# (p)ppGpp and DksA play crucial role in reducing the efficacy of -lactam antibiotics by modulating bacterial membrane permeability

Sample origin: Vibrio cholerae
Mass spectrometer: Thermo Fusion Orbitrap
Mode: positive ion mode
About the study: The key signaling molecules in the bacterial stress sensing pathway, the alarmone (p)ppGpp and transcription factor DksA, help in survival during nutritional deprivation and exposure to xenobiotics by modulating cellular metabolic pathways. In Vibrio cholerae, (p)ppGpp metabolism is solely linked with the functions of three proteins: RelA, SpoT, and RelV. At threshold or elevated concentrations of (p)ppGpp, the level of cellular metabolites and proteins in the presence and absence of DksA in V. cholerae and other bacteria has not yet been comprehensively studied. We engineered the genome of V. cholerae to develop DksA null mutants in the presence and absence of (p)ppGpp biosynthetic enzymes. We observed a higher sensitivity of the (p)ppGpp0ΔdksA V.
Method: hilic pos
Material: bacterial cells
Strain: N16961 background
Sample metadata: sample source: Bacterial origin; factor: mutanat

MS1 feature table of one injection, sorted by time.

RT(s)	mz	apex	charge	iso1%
574	582.939	2.2e4	-	-
574	525.896	2.1e4	-	-
574	416.958	2.0e4	-	-
574	644.955	1.8e4	-	-
574	195.005	1.6e4	-	-
574	252.020	1.6e4	-	-
574	624.949	1.5e4	1	37
574	601.933	1.4e4	1	40
574	543.906	1.3e4	-	-
574	196.004	1.2e4	-	-
574	154.977	1.2e4	-	-
574	564.928	1.1e4	-	-
574	589.928	1.1e4	-	-
574	477.980	9.4e3	-	-
574	457.984	9.3e3	-	-
574	579.928	8.3e3	-	-
574	368.861	8.0e3	-	-
574	434.968	7.9e3	-	-
574	693.868	7.9e3	-	-
574	344.816	7.8e3	-	-
574	229.004	7.1e3	-	-
574	212.925	7.0e3	-	-
574	442.793	6.6e3	-	-
574	111.985	5.4e3	-	-
574	79.990	5.0e3	-	-
574	590.913	4.8e3	-	-
574	166.052	4.7e3	-	-
576	153.979	2.0e4	-	-
576	415.974	8.3e3	-	-
576	175.985	6.9e3	-	-
576	373.963	5.9e3	-	-
577	75.055	4.7e3	-	-
577	86.060	4.6e3	-	-
581	684.203	6.5e3	-	-
581	187.126	6.0e3	-	-
584	221.138	4.6e3	-	-
586	160.901	5.9e4	-	-
586	156.978	1.2e4	-	-
586	565.912	9.9e3	-	-
586	649.933	5.8e3	-	-
590	588.928	2.5e4	-	-
590	607.922	1.3e4	-	-
590	547.901	9.9e3	-	-
590	630.938	9.9e3	-	-
590	195.123	6.8e3	-	-
590	392.905	6.5e3	-	-
590	139.915	5.8e3	-	-
592	196.951	1.3e4	-	-
592	276.253	7.7e3	-	-
592	263.249	7.0e3	-	-
592	417.958	4.6e3	-	-
592	434.747	4.6e3	-	-
593	476.979	2.8e4	-	-
593	611.185	5.8e3	-	-
593	274.246	5.0e3	-	-
595	466.838	8.1e3	-	-
597	611.944	6.6e3	-	-
597	79.990	5.0e3	-	-
599	198.004	1.6e4	-	-
599	571.918	9.7e3	-	-
599	563.917	5.3e3	-	-
600	186.160	3.4e4	1	11
600	189.179	2.1e4	-	-
600	589.912	1.3e4	1	38
600	184.144	7.8e3	-	-
600	608.923	4.7e3	-	-
609	195.123	6.9e3	-	-
613	115.095	3.7e4	-	-
613	71.086	1.3e4	-	-
613	101.096	6.4e3	-	-
613	284.779	5.2e3	-	-
615	529.890	5.6e3	-	-
616	226.159	6.3e3	-	-
618	310.311	5.4e3	-	-
623	394.347	6.9e3	-	-
627	176.093	4.8e3	-	-
629	263.249	8.4e3	-	-
629	408.879	6.1e3	-	-
629	154.990	5.3e3	-	-
629	347.316	5.2e3	-	-
629	243.232	4.6e3	-	-
631	117.139	5.0e3	-	-
632	360.790	8.4e3	-	-
632	195.123	7.7e3	-	-
636	565.926	5.0e3	-	-
638	171.990	6.4e3	-	-
639	373.963	4.6e3	-	-
641	286.857	7.9e3	-	-
641	221.138	5.4e3	-	-
641	346.813	5.2e3	-	-
643	384.834	7.9e3	-	-
643	191.995	6.3e3	-	-
643	336.746	5.7e3	-	-
643	421.322	4.6e3	-	-
645	199.001	4.3e4	-	-
645	174.953	8.7e3	-	-
645	175.001	6.2e3	-	-
645	170.129	4.6e3	-	-
646	172.956	2.4e4	-	-
646	113.964	6.6e3	-	-
646	370.859	4.7e3	-	-
648	469.277	5.0e3	-	-
650	157.170	6.7e4	1	12
650	215.011	3.0e4	-	-
650	155.143	5.2e3	-	-
652	338.743	6.0e3	-	-
652	141.005	4.8e3	-	-
654	310.902	1.8e4	-	-
654	362.787	6.3e3	-	-
654	81.070	5.2e3	-	-
655	394.347	5.9e3	-	-
657	195.123	8.0e3	-	-
657	73.084	5.0e3	-	-
659	663.949	2.2e4	-	-
659	200.997	1.8e4	-	-
659	476.979	1.6e4	-	-
659	229.004	6.9e3	-	-
659	624.949	6.8e3	-	-
659	589.912	6.2e3	-	-
659	538.163	4.9e3	-	-
662	611.185	5.2e3	1	62
664	131.129	6.1e3	-	-
668	274.246	6.2e3	-	-
668	152.888	6.0e3	-	-
670	263.249	8.0e3	-	-
670	408.723	6.8e3	-	-
675	572.677	5.2e3	-	-
675	348.759	5.0e3	-	-
675	150.027	4.7e3	-	-
677	195.123	6.7e3	-	-
678	360.978	5.4e3	-	-
678	412.621	4.6e3	-	-
680	178.873	2.5e4	-	-
680	203.085	1.1e4	-	-
680	203.081	9.5e3	-	-
680	304.748	6.4e3	-	-
680	544.656	5.1e3	-	-
680	346.741	4.7e3	-	-
682	175.133	8.8e3	-	-
682	570.680	5.2e3	-	-
684	322.714	8.7e3	-	-
685	288.782	4.6e3	-	-
687	195.122	6.9e3	-	-
687	406.744	4.6e3	-	-
689	89.107	4.2e4	-	-
689	136.076	4.6e3	-	-
691	150.113	1.3e4	-	-
691	366.731	5.4e3	-	-
693	290.800	1.1e4	-	-
694	81.053	9.0e3	-	-
694	332.811	6.2e3	-	-
694	289.141	5.1e3	-	-
698	344.743	5.3e3	-	-
700	269.248	5.2e3	-	-
700	426.694	4.6e3	-	-
701	298.814	1.1e4	-	-
701	376.683	6.3e3	-	-
703	294.291	5.4e3	-	-
703	215.125	5.0e3	-	-
703	470.579	4.8e3	-	-
707	85.101	2.1e4	-	-
707	203.085	1.1e4	-	-
707	276.253	7.8e3	-	-
709	232.842	8.7e3	-	-
709	125.107	4.9e3	-	-
709	336.788	4.7e3	-	-
710	71.086	1.4e4	-	-
710	362.714	5.0e3	-	-
712	195.123	7.7e3	-	-
712	402.668	5.6e3	-	-
712	421.322	4.6e3	-	-
712	229.143	4.6e3	-	-
714	263.249	9.0e3	-	-
716	234.834	1.0e4	-	-
716	132.150	8.0e3	-	-
716	286.777	5.1e3	-	-
718	264.253	1.4e4	-	-
718	251.205	7.3e3	-	-
718	376.788	5.3e3	-	-
718	684.566	5.0e3	-	-
719	310.764	1.0e4	-	-
721	386.694	6.4e3	-	-
721	270.829	5.7e3	-	-
721	252.863	4.6e3	-	-
726	144.138	4.8e3	-	-
728	308.767	1.3e4	-	-
728	195.123	7.4e3	-	-
732	94.065	1.6e4	-	-
734	214.850	4.6e3	-	-
735	228.818	7.4e3	-	-
735	195.123	6.7e3	-	-
735	394.347	5.7e3	-	-
742	482.656	5.3e3	-	-
742	294.291	4.8e3	-	-
744	199.180	2.4e4	-	-
744	314.788	7.9e3	-	-
744	302.255	4.9e3	-	-
744	352.762	4.7e3	-	-
744	360.709	4.6e3	-	-
748	203.081	9.2e3	-	-
748	424.697	5.7e3	-	-
751	146.165	8.5e3	-	-
751	195.123	7.2e3	-	-
751	412.621	4.8e3	-	-
753	166.052	5.7e3	-	-
753	306.272	5.4e3	-	-
757	340.686	4.8e3	-	-
757	236.831	4.8e3	-	-
758	372.746	7.7e3	-	-
758	114.066	4.7e3	-	-
758	170.129	4.6e3	-	-
760	484.653	5.4e3	-	-
764	94.930	3.5e4	-	-
764	410.720	6.9e3	-	-
764	255.243	6.3e3	-	-
764	139.915	5.7e3	-	-
765	160.901	5.2e4	-	-
765	136.940	2.6e4	-	-
767	248.781	4.7e3	-	-
769	388.720	5.5e3	-	-
771	122.081	4.6e4	-	-
771	181.028	4.2e4	-	-
771	128.071	5.2e3	-	-
774	195.123	7.4e3	-	-
774	125.071	5.1e3	-	-
776	470.579	5.0e3	-	-
776	280.950	4.6e3	-	-
780	250.865	8.5e3	-	-
781	172.851	5.6e3	-	-
781	584.609	4.9e3	-	-
783	292.798	7.9e3	-	-
787	125.107	4.9e3	-	-
787	243.232	4.6e3	-	-
788	137.046	8.9e3	-	-
788	304.743	8.0e3	-	-
788	216.171	6.2e3	-	-
788	199.001	6.0e3	-	-
788	302.746	5.2e3	-	-
788	468.582	5.0e3	-	-
788	129.102	4.9e3	-	-
790	360.717	4.8e3	-	-
790	234.243	4.7e3	-	-
792	155.974	7.4e3	-	-
792	286.785	6.9e3	-	-
792	197.001	5.4e3	-	-
792	684.566	4.8e3	-	-
792	134.063	4.7e3	-	-
794	167.048	6.0e3	-	-
794	282.840	5.7e3	-	-
794	355.011	4.6e3	-	-
796	203.086	1.4e4	-	-
798	160.901	5.1e4	-	-
798	203.081	2.3e4	-	-
799	195.123	6.5e3	-	-
799	450.721	4.6e3	-	-
801	434.747	5.9e3	-	-
801	352.762	5.6e3	-	-
803	94.930	3.8e4	-	-
803	350.764	6.8e3	-	-
803	276.253	6.4e3	-	-
803	562.627	5.0e3	-	-
806	263.249	8.5e3	-	-
808	195.123	7.3e3	-	-
810	250.808	1.2e4	-	-
812	290.277	6.9e3	-	-
814	89.060	9.6e3	-	-
815	334.790	6.0e3	-	-
815	351.330	5.2e3	-	-
817	484.653	5.7e3	-	-
819	195.123	7.9e3	-	-
819	263.249	7.7e3	-	-
819	468.582	5.0e3	-	-
822	72.081	2.4e4	-	-
824	136.105	1.1e4	-	-
824	199.206	1.0e4	-	-
826	294.291	4.9e3	-	-
826	280.950	4.8e3	-	-
828	196.952	1.2e4	-	-
829	482.655	4.6e3	-	-
831	122.081	4.4e4	-	-
831	306.272	4.9e3	-	-
833	172.851	4.6e3	-	-
837	85.101	2.3e4	-	-
837	99.117	8.5e3	-	-
842	315.212	4.8e3	-	-
844	286.238	7.5e3	-	-
845	408.723	5.4e3	-	-
847	160.901	4.9e4	-	-
849	368.862	5.4e3	-	-
851	113.071	4.7e3	-	-
853	270.885	5.0e3	-	-
856	538.163	5.4e3	-	-
858	165.051	2.8e4	-	-
858	195.123	7.0e3	-	-
861	334.790	5.4e3	-	-
861	366.725	4.8e3	-	-
868	252.805	5.5e3	-	-
868	155.143	5.1e3	-	-
870	141.164	1.8e4	-	-
870	508.679	4.6e3	-	-
872	282.279	5.9e3	-	-
874	546.653	5.6e3	-	-
874	362.714	4.6e3	-	-
876	247.227	2.1e4	-	-
876	306.264	5.6e3	-	-
877	199.039	1.1e4	-	-
877	272.258	4.7e3	-	-
881	248.781	4.8e3	-	-
884	195.122	8.9e3	-	-
884	124.024	8.0e3	-	-
884	538.163	4.6e3	-	-
886	277.265	2.5e4	-	-
886	263.249	8.3e3	-	-
886	139.915	4.8e3	-	-
886	127.123	4.7e3	-	-
893	139.148	1.2e4	-	-
893	376.788	5.5e3	-	-
895	142.035	1.5e4	-	-
902	334.790	5.1e3	-	-
904	570.680	5.0e3	-	-
906	195.123	7.7e3	-	-
906	276.832	6.0e3	-	-
913	195.123	7.6e3	-	-
914	348.759	4.8e3	-	-
914	173.117	4.7e3	-	-
925	268.831	6.9e3	-	-
929	160.046	6.4e3	-	-
929	584.609	5.2e3	-	-
930	366.731	6.1e3	-	-
930	450.721	4.9e3	-	-
932	172.153	5.2e3	-	-
932	310.820	4.7e3	-	-
934	364.733	7.8e3	-	-
934	458.629	6.8e3	-	-
936	195.123	7.2e3	-	-
936	611.185	5.6e3	-	-
936	466.149	4.7e3	-	-
938	484.653	4.6e3	-	-
939	122.089	6.7e3	-	-
943	183.061	1.1e4	-	-
943	470.579	5.2e3	-	-
943	137.107	5.1e3	-	-
945	94.930	3.4e4	-	-
945	180.159	1.0e4	-	-
945	195.123	7.7e3	-	-
945	138.919	5.5e3	-	-
948	184.045	2.1e4	-	-
948	166.052	4.7e3	-	-
953	345.087	5.3e3	-	-
957	132.066	6.7e3	-	-
957	269.248	5.6e3	-	-
961	115.095	4.4e4	-	-
966	195.123	9.2e3	-	-
968	200.023	6.0e4	-	-
968	241.216	8.0e3	-	-
971	115.075	8.0e3	-	-
973	217.107	1.5e4	-	-
973	278.952	1.4e4	-	-
975	253.180	5.1e3	-	-
975	113.071	4.7e3	-	-
977	96.928	7.2e3	-	-
978	94.930	3.4e4	-	-
978	262.978	6.7e3	-	-
978	201.026	5.2e3	-	-
980	243.232	4.7e3	-	-
984	195.123	7.9e3	-	-
985	118.094	7.3e3	-	-
987	282.840	5.3e3	-	-
987	467.141	5.0e3	-	-
992	104.079	5.4e3	-	-
994	485.073	5.9e3	-	-
996	175.133	9.6e3	-	-
996	248.230	6.0e3	-	-
998	141.005	5.5e3	-	-
1000	115.095	4.3e4	-	-
1001	71.086	1.5e4	-	-
1001	200.128	5.1e3	-	-
1003	284.805	5.3e3	-	-
1005	218.034	1.3e4	-	-
1005	136.076	7.1e3	-	-
1005	150.027	5.1e3	-	-
1005	266.839	5.0e3	-	-
1007	184.045	2.2e4	-	-
1007	277.265	2.1e4	-	-
1007	466.149	5.7e3	-	-
1008	294.929	1.8e4	-	-
1010	185.154	8.5e3	-	-
1012	118.069	5.1e3	-	-
1014	263.249	1.0e4	-	-
1014	129.102	5.4e3	-	-
1014	86.097	4.6e3	-	-
1015	274.246	5.7e3	-	-
1015	128.071	5.4e3	-	-
1017	94.930	3.7e4	-	-
1017	155.107	5.8e3	-	-
1017	274.274	4.7e3	-	-
1019	199.169	4.4e4	-	-
1019	195.123	7.9e3	-	-
1019	141.091	5.6e3	-	-
1021	79.021	2.9e4	-	-
